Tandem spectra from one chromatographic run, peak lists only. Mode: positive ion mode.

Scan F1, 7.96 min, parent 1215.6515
Tall [over 30%]: 129.102 226.155 380.229. Medium [5 to 30%]: 115.087 155.082 159.092 227.158 229.155 252.134 269.161 283.177 326.208 412.162 461.287 890.451 1215.652. Short [up to 5%]: 84.081 384.167.

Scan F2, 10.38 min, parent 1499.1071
Tall [over 30%]: 136.076 138.055 204.087. Medium [5 to 30%]: 110.071 119.049 120.081 121.028 126.055 129.102 139.058 144.066 167.034 168.066 186.076 197.044 274.092 292.103 366.140.

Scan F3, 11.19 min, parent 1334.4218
Tall [over 30%]: 136.076 138.055. Medium [5 to 30%]: 96.044 102.055 103.054 104.053 110.071 119.049 120.081 121.028 126.055 129.102 139.058 144.066 168.066 186.076 204.087 274.092.

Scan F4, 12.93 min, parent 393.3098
Tall [over 30%]: 90.977 126.053 290.246 335.303 393.309. Medium [5 to 30%]: 80.948 89.060 142.939 268.264 269.267 282.905 291.249 311.126 312.130 324.163 336.307. Short [up to 5%]: 81.070 220.934.

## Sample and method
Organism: Viperidae (Kaznakovi's viper)
Acquired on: Q Exactive
Material: venom
Treatment: no buffer (standard method)
Title: Testing native proteomics and metal binding on venom
